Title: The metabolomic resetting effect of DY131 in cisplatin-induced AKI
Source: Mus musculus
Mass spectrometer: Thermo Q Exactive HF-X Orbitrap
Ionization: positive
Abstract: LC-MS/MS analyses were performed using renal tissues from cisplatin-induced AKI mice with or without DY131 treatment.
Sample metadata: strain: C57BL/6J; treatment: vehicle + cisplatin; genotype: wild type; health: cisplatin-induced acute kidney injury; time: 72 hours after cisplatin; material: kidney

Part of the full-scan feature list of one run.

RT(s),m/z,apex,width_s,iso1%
407,99.0,4.7e5,5,-
408,537.2,2.9e6,5,15
409,280.1,1.2e7,6,8
409,226.1,7.3e6,7,8
409,296.1,2.4e6,8,8
409,336.1,9.0e5,6,-
409,204.1,8.4e5,3,-
409,221.0,6.9e5,7,-
409,186.1,5.1e5,3,-
410,189.1,2.0e6,4,9
410,195.1,7.5e5,4,-
411,302.2,1.3e6,4,-
411,288.1,1.3e6,5,-
412,334.2,4.4e6,4,16
412,147.1,3.8e6,7,-
412,244.1,1.0e6,5,-
412,133.1,7.4e5,5,-
412,248.1,6.3e6,4,-
412,270.1,1.3e6,4,-
412,132.1,9.3e5,22,-
413,176.1,1.3e6,6,-
413,159.1,7.3e5,6,-
414,216.1,2.2e7,4,5
414,332.2,3.7e6,5,18
414,238.0,1.5e6,5,5
414,198.1,1.1e6,4,-
414,431.1,8.3e5,4,-
414,255.1,4.8e5,5,-
415,234.1,5.0e5,4,-
416,326.1,1.1e6,4,-
416,308.1,4.2e5,5,-
417,290.2,1.4e8,4,15
417,348.1,7.1e5,5,-
417,364.1,6.4e5,12,-
419,148.1,1.3e8,4,5
419,130.0,2.4e7,4,5
419,84.0,1.5e7,4,4
419,102.1,6.2e6,4,4
419,171.1,2.6e6,5,7
419,154.1,8.4e5,5,-
